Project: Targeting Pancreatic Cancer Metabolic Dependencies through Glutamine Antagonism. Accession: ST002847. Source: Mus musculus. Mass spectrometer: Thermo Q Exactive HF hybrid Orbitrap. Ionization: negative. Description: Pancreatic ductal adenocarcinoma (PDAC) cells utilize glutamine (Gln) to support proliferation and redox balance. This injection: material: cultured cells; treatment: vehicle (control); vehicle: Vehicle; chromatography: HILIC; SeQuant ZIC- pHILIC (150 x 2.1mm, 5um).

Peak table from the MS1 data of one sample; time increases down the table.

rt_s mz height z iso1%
8 159.0766 4.0e4 - -
8 153.0549 4.0e4 - -
8 78.0961 4.0e4 - -
8 193.0713 3.9e4 - -
8 167.0455 3.9e4 - -
8 119.0236 3.9e4 - -
8 78.0896 3.8e4 - -
8 188.0711 3.8e4 - -
8 144.0661 3.8e4 - -
8 78.0642 3.6e4 - -
8 184.0611 3.3e4 - -
8 162.0301 3.2e4 - -
8 201.1483 2.9e4 - -
8 271.1905 2.9e4 - -
8 243.1956 2.8e4 - -
9 228.9313 1.7e5 - -
9 126.0297 1.2e5 - -
9 121.9779 1.2e5 - -
9 100.9843 1.2e5 - -
9 146.0234 1.2e5 - -
9 110.0233 1.1e5 - -
9 78.0801 1.1e5 - -
9 78.0685 1.1e5 - -
9 95.9788 1.0e5 - -
9 99.0073 8.8e4 - -
9 123.0550 8.5e4 - -
9 171.0193 8.4e4 - -
9 78.0911 8.1e4 - -
9 96.9760 7.5e4 - -
9 185.1536 7.3e4 - -
9 80.0106 7.2e4 - -
9 164.0704 6.7e4 - -
9 130.0495 6.7e4 - -
9 140.0702 5.8e4 - -
9 78.0580 5.7e4 - -
9 192.1017 5.5e4 - -
9 100.0390 5.4e4 - -
9 78.0803 5.3e4 - -
9 312.0101 5.3e4 - -
9 78.1031 5.1e4 - -
